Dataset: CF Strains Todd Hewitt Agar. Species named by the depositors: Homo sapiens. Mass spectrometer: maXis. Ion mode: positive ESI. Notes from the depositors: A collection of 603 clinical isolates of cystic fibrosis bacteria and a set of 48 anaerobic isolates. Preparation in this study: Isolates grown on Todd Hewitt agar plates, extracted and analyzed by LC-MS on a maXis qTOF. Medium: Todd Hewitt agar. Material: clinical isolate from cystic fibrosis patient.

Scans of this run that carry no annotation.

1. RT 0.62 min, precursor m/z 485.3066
<pre>
354.1643|0.15
244.1637|1.00
235.1178|0.18
225.1251|0.18
201.1197|0.12
181.0940|0.12
147.1124|0.34
131.1175|0.23
130.0891|0.13
86.0965|0.17
</pre>

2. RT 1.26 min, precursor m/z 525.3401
<pre>
342.2218|0.19
341.2129|1.00
341.1016|0.18
294.1361|0.19
283.0545|0.20
267.0757|0.33
244.1648|0.85
234.1126|0.16
227.1162|0.37
157.1321|0.20
</pre>

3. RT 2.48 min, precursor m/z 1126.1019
<pre>
922.0046|0.36
921.0139|0.10
719.7621|0.10
589.5259|0.11
207.0982|0.15
206.0997|0.25
205.0962|1.00
188.0699|0.50
146.0594|0.11
117.0764|0.10
</pre>

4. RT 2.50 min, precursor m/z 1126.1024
<pre>
922.0167|0.18
873.4120|0.10
623.2812|0.11
524.2891|0.11
472.2597|0.10
206.1006|0.18
205.0964|1.00
189.0755|0.16
188.0695|0.53
68.0262|0.11
</pre>

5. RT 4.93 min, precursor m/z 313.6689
<pre>
301.1291|0.17
273.1343|1.00
254.0738|0.15
222.8818|0.15
217.0736|0.20
206.0544|0.41
188.0435|0.49
185.0735|0.25
131.0028|0.21
116.0705|0.18
</pre>

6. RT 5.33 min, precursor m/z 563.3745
<pre>
563.3750|1.00
470.2403|0.16
382.8747|0.15
380.7964|0.17
324.2397|0.16
292.2490|0.16
247.1635|0.19
233.9621|0.18
147.0800|0.16
115.0889|0.15
</pre>

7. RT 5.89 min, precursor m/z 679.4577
<pre>
679.4625|1.00
561.8640|0.11
506.1417|0.11
504.0475|0.11
379.1573|0.10
323.0346|0.11
206.1982|0.11
167.0251|0.18
117.0722|0.10
82.9445|0.12
</pre>

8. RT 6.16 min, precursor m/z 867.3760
<pre>
460.9117|0.03
456.1643|0.06
455.1724|0.14
454.2516|0.04
454.1710|0.40
453.1678|1.00
438.1965|0.04
437.1906|0.10
242.9069|0.03
151.0045|0.03
</pre>

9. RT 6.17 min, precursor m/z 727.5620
<pre>
437.1909|0.22
361.9994|0.10
353.2328|0.08
315.3643|0.08
314.3604|0.38
313.3579|1.00
313.2828|0.08
297.3352|0.17
296.3317|0.29
117.0939|0.07
</pre>

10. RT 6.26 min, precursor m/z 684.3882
<pre>
518.1980|0.12
490.0323|0.11
437.2539|0.11
437.1979|0.15
273.2106|0.23
272.2013|1.00
271.1896|0.13
270.1821|0.70
132.1005|0.13
124.0784|0.11
</pre>

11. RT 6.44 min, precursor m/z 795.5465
<pre>
795.5479|1.00
781.0732|0.17
756.6604|0.21
729.7753|0.17
628.0993|0.18
540.1887|0.15
398.8894|0.21
234.1839|0.16
217.0358|0.20
197.0333|0.16
</pre>

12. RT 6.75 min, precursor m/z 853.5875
<pre>
853.5883|1.00
841.7675|0.12
819.2817|0.13
747.8115|0.13
728.5734|0.12
715.2312|0.12
693.4060|0.13
614.0696|0.12
486.9834|0.13
400.3601|0.11
</pre>

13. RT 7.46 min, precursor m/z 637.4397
<pre>
634.1921|0.13
505.1397|0.12
342.2092|0.35
341.2045|1.00
341.1496|0.14
248.9165|0.15
235.0943|0.11
151.0187|0.15
124.1227|0.13
98.9742|0.11
</pre>

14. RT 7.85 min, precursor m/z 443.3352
<pre>
443.3340|1.00
440.4187|0.11
415.4310|0.14
385.1922|0.12
325.3070|0.13
311.0635|0.13
284.2681|0.11
258.8973|0.11
189.1280|0.11
183.0675|0.14
</pre>

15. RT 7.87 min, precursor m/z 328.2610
<pre>
328.2624|1.00
326.3738|0.33
326.2548|0.14
242.1572|0.09
186.2213|0.15
184.0743|0.18
172.0737|0.14
159.0675|0.35
145.0521|0.11
130.0658|0.15
</pre>

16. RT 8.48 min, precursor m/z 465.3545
<pre>
465.3537|1.00
376.3059|0.03
353.2299|0.07
311.2979|0.04
219.0938|0.03
196.7963|0.04
194.8685|0.03
122.0035|0.04
121.0831|0.03
102.0935|0.03
</pre>

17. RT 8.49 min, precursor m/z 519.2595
<pre>
519.2596|1.00
517.3561|0.21
431.3796|0.12
378.3332|0.14
367.4391|0.11
353.2771|0.11
254.2422|0.11
242.2841|0.11
164.9403|0.13
141.9493|0.11
</pre>

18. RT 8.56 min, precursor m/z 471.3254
<pre>
471.3317|1.00
469.3087|0.14
433.1893|0.14
356.1669|0.17
307.0933|0.12
271.0407|0.15
251.0832|0.12
201.1198|0.12
164.9171|0.11
142.1457|0.12
</pre>

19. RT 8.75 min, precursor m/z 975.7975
<pre>
807.3699|0.11
617.5273|0.12
586.7106|0.12
314.3604|0.25
313.3562|1.00
313.1146|0.10
281.2516|0.10
255.2130|0.12
162.0476|0.10
111.8911|0.13
</pre>

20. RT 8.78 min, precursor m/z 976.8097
<pre>
736.4550|0.13
692.0922|0.13
446.7115|0.15
314.3565|0.38
313.3559|1.00
297.3446|0.12
296.3298|0.13
226.9486|0.13
150.9797|0.12
74.8734|0.14
</pre>

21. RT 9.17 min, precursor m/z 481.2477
<pre>
481.2484|1.00
435.2822|0.11
425.1890|0.10
381.2622|0.12
365.3617|0.10
348.1361|0.10
291.1084|0.10
259.1728|0.09
126.0974|0.11
109.1036|0.13
</pre>

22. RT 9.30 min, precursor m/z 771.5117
<pre>
603.5825|0.16
577.5295|0.15
425.3274|0.16
311.2496|0.16
244.0884|0.17
196.0079|0.16
195.0041|1.00
132.1006|0.19
106.0909|0.16
86.0951|0.16
</pre>

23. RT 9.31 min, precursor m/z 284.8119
<pre>
283.2190|0.53
240.1754|0.59
233.2268|0.53
224.1127|0.52
202.0855|0.56
195.1406|0.65
186.0530|0.53
175.0618|0.71
174.0503|1.00
86.0583|0.59
</pre>

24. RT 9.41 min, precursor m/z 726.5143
<pre>
688.4479|0.11
686.4374|0.52
685.9405|0.09
685.4335|1.00
585.4971|0.11
445.7250|0.10
233.1707|0.12
175.1307|0.13
164.0047|0.17
157.0983|0.09
</pre>

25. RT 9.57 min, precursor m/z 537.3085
<pre>
537.3107|1.00
493.3694|0.03
405.2074|0.04
387.2474|0.04
372.1678|0.03
371.1561|0.06
280.0029|0.03
247.1634|0.03
200.9453|0.06
167.9667|0.04
</pre>

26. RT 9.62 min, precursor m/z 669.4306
<pre>
669.4345|1.00
667.4609|0.25
538.3198|0.23
452.7298|0.25
418.2483|0.22
262.1770|0.21
204.1295|0.23
203.1227|0.21
158.9677|0.21
87.0425|0.54
</pre>

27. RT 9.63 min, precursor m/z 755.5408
<pre>
755.5385|0.79
478.3536|0.45
313.1958|0.50
302.2084|0.46
242.2812|0.79
215.1444|0.51
197.1312|0.50
185.1173|0.60
184.0702|1.00
175.1345|0.77
</pre>

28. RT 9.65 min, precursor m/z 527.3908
<pre>
527.3884|1.00
485.3527|0.08
444.2991|0.09
425.3315|0.09
333.1669|0.11
317.7079|0.09
281.8521|0.08
218.1238|0.10
199.1262|0.09
126.0526|0.08
</pre>

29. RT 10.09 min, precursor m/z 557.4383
<pre>
557.4352|1.00
555.4366|0.12
457.2780|0.10
307.0417|0.11
299.2541|0.10
245.8216|0.12
225.0364|0.11
189.0190|0.10
146.9114|0.11
123.1172|0.10
</pre>

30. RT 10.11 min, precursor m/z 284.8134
<pre>
188.8332|0.14
188.0689|0.33
186.0936|0.14
186.0559|1.00
176.0988|0.14
175.0622|0.97
147.0672|0.45
146.0589|0.25
137.8279|0.14
104.0473|0.16
</pre>

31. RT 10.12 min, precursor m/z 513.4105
<pre>
513.4148|1.00
503.9440|0.12
408.7830|0.15
406.4373|0.11
352.9151|0.11
221.1468|0.11
216.9220|0.12
179.0339|0.11
115.1231|0.12
91.0583|0.14
</pre>

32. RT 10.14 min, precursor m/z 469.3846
<pre>
469.3853|1.00
355.0768|0.10
301.2864|0.10
270.9563|0.12
249.0737|0.10
212.2423|0.12
184.8881|0.13
123.0356|0.10
109.9983|0.12
82.9427|0.10
</pre>

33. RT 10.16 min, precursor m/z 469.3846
<pre>
469.3857|1.00
467.3562|0.09
429.3141|0.09
284.8168|0.09
270.8611|0.08
261.0996|0.08
184.8938|0.09
176.0683|0.08
168.0749|0.09
154.0855|0.11
</pre>

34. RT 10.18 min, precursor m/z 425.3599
<pre>
425.3558|1.00
396.2776|0.12
310.2020|0.10
262.8727|0.13
229.1132|0.10
218.7968|0.09
217.9243|0.10
184.8923|0.15
109.0994|0.12
81.0723|0.13
</pre>

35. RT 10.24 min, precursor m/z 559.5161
<pre>
559.5168|1.00
557.4448|0.46
557.3497|0.18
556.4302|0.16
500.3801|0.16
413.2749|0.18
330.8382|0.17
254.8260|0.20
226.9531|0.19
206.9069|0.17
</pre>

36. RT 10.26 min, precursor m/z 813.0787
<pre>
796.4122|0.52
389.2685|0.40
331.2428|0.39
291.2159|0.48
273.1845|0.63
234.1646|0.39
215.1437|0.82
186.1212|1.00
185.1225|0.44
117.0920|0.92
</pre>

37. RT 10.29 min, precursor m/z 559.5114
<pre>
559.5093|1.00
557.4443|0.22
556.4176|0.17
515.3091|0.20
498.3658|0.17
396.3000|0.17
364.1872|0.15
253.0637|0.18
200.9504|0.15
184.8898|0.16
</pre>

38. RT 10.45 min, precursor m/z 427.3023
<pre>
427.3016|1.00
371.1724|0.10
338.3371|0.11
281.2448|0.12
242.8519|0.13
226.9502|0.09
198.8636|0.09
190.8981|0.10
184.8862|0.11
158.9657|0.13
</pre>

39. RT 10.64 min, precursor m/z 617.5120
<pre>
617.5103|0.99
610.2159|0.76
591.5142|0.77
573.3627|0.87
559.5132|1.00
533.3242|0.85
515.3353|0.89
451.9937|0.85
232.2057|0.76
185.9682|0.89
</pre>

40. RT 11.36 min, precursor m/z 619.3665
<pre>
619.3687|1.00
617.5889|0.28
574.3744|0.21
558.0411|0.16
317.9251|0.16
216.9215|0.17
187.1356|0.16
184.8917|0.20
158.9609|0.26
128.0428|0.18
</pre>

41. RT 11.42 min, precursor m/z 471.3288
<pre>
471.3268|1.00
469.3641|0.12
287.1676|0.24
208.8878|0.12
200.9688|0.15
184.9825|0.15
176.0730|0.12
139.1077|0.14
123.0799|0.12
112.1081|0.11
</pre>

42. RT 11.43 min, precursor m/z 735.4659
<pre>
735.4578|1.00
505.3604|0.12
472.4857|0.11
334.9009|0.11
306.8262|0.10
241.1536|0.10
226.9507|0.26
176.0252|0.11
175.9593|0.10
158.9630|0.15
</pre>

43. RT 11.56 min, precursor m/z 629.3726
<pre>
629.3719|1.00
621.4330|0.09
496.1963|0.09
291.9337|0.09
269.7604|0.08
217.9365|0.10
206.9072|0.07
197.1288|0.08
176.0305|0.08
158.9648|0.25
</pre>

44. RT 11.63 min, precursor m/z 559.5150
<pre>
559.5126|1.00
557.4307|0.09
515.3138|0.11
445.2329|0.10
218.9154|0.11
216.9182|0.15
184.8969|0.09
176.0693|0.09
158.9615|0.21
65.8854|0.12
</pre>

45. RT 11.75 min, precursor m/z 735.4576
<pre>
735.4557|1.00
733.4816|0.23
575.8777|0.15
430.9153|0.18
400.8398|0.16
362.9304|0.25
355.9295|0.15
294.9484|0.27
226.9509|0.31
115.0746|0.18
</pre>

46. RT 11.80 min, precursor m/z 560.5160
<pre>
560.5162|0.57
557.5483|0.45
535.8935|0.44
516.3195|0.44
515.3116|0.78
324.9759|0.46
308.9552|0.50
226.9477|1.00
200.9462|0.51
109.0241|0.52
</pre>

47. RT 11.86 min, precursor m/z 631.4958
<pre>
587.4439|0.26
586.4388|1.00
531.3843|0.24
530.3740|0.65
475.3207|0.53
474.3165|0.60
312.0466|0.24
226.9506|0.47
175.0346|0.26
158.9651|0.31
</pre>

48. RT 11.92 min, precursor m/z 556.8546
<pre>
469.3766|0.54
371.7102|0.57
287.0511|0.65
273.1782|0.51
226.9521|0.78
222.9823|0.51
216.9216|0.60
162.0563|0.49
158.9636|1.00
135.0016|0.49
</pre>

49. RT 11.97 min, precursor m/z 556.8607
<pre>
553.8394|0.33
502.4584|0.28
427.2975|0.29
357.1435|0.28
289.1240|0.28
283.0281|0.28
226.9475|0.99
216.9218|0.36
90.9768|1.00
80.9488|0.27
</pre>

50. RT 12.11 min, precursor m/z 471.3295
<pre>
471.3307|1.00
469.3853|0.31
428.1907|0.14
427.2534|0.15
405.2364|0.12
212.0920|0.12
210.0501|0.12
175.0322|0.17
162.9959|0.13
134.0179|0.15
</pre>

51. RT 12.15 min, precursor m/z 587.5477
<pre>
587.5455|1.00
585.5289|0.09
565.8733|0.11
551.3254|0.08
523.1927|0.09
459.3288|0.08
314.9998|0.08
226.9817|0.08
190.0369|0.08
176.9570|0.08
</pre>

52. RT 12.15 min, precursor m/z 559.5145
<pre>
559.5132|1.00
516.3315|0.23
515.3245|0.15
426.2298|0.15
355.0840|0.15
230.9795|0.22
226.9462|0.26
216.9235|0.23
158.9597|0.18
106.8725|0.16
</pre>

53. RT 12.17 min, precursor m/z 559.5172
<pre>
559.5199|1.00
515.3163|0.11
323.1670|0.10
226.9530|0.15
218.9233|0.20
216.9189|0.21
158.9633|0.15
135.0068|0.11
132.9864|0.10
90.9765|0.12
</pre>

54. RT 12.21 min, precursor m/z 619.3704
<pre>
619.3679|1.00
616.5705|0.16
399.2328|0.20
369.9561|0.16
298.9800|0.17
268.9322|0.16
260.9548|0.16
226.9472|0.30
162.0527|0.16
157.1089|0.21
</pre>

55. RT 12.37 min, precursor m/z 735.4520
<pre>
735.4567|1.00
733.5450|0.36
430.9154|0.91
364.9311|0.36
362.9241|0.95
226.9536|0.72
216.1137|0.35
191.1286|0.43
185.9886|0.39
118.0504|0.34
</pre>

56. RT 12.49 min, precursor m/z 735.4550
<pre>
735.4595|0.74
574.3640|0.17
525.2827|0.16
430.9179|0.16
410.0404|0.17
226.9515|1.00
225.8872|0.16
200.1208|0.16
167.9799|0.16
158.9646|0.22
</pre>

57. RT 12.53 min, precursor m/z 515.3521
<pre>
515.3536|1.00
473.2581|0.17
445.2465|0.19
411.2602|0.20
349.2456|0.18
241.0417|0.17
177.0469|0.18
176.0630|0.23
175.0347|0.17
128.9526|0.21
</pre>

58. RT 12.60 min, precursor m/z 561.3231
<pre>
561.3255|0.56
559.5156|1.00
559.3822|0.58
558.4525|0.15
525.7466|0.16
515.3290|0.23
254.2580|0.15
176.0643|0.24
128.9505|0.26
90.9754|0.15
</pre>

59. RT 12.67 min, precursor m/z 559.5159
<pre>
559.5118|1.00
557.5432|0.14
482.3285|0.15
412.3147|0.15
284.2553|0.15
226.9493|0.35
216.9265|0.29
176.0613|0.14
162.9946|0.24
158.9603|0.36
</pre>

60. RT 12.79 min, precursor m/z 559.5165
<pre>
559.5153|1.00
557.6354|0.16
515.3135|0.30
357.1473|0.19
302.2131|0.16
301.2102|0.25
226.9533|0.52
216.9215|0.27
200.9564|0.16
158.9633|0.26
</pre>

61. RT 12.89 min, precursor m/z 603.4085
<pre>
603.4062|0.34
601.5405|0.11
601.4609|0.10
583.1619|0.10
538.3946|0.32
537.3972|1.00
367.3395|0.11
293.2247|0.11
236.1317|0.10
160.9637|0.10
</pre>

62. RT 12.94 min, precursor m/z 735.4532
<pre>
735.4583|1.00
622.0974|0.15
538.3947|0.17
415.2380|0.24
414.2057|0.14
381.3329|0.13
366.7811|0.13
167.9852|0.13
120.9631|0.14
90.9769|0.14
</pre>

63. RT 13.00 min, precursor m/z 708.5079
<pre>
664.4498|0.42
663.4506|0.39
608.3943|0.34
607.3864|0.65
553.3278|0.21
551.3256|1.00
495.2628|0.19
439.1479|0.16
226.9545|0.18
131.0290|0.16
</pre>

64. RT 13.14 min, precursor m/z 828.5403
<pre>
763.5042|0.09
762.4970|0.32
685.4160|0.09
422.8841|0.11
226.9510|0.10
168.1201|0.11
167.1006|0.24
166.0969|1.00
165.1112|0.28
124.0870|0.22
</pre>

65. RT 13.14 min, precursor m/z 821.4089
<pre>
763.4968|0.18
762.5043|0.47
736.4328|0.21
687.4401|0.55
686.4291|0.93
685.4297|1.00
226.9466|0.28
216.9272|0.25
186.1190|0.23
156.1399|0.35
</pre>

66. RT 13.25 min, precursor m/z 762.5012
<pre>
762.5051|1.00
420.8812|0.18
362.9242|0.19
352.8965|0.26
352.7989|0.21
352.0114|0.16
227.1105|0.15
226.9512|0.56
184.0718|0.59
158.9684|0.22
</pre>
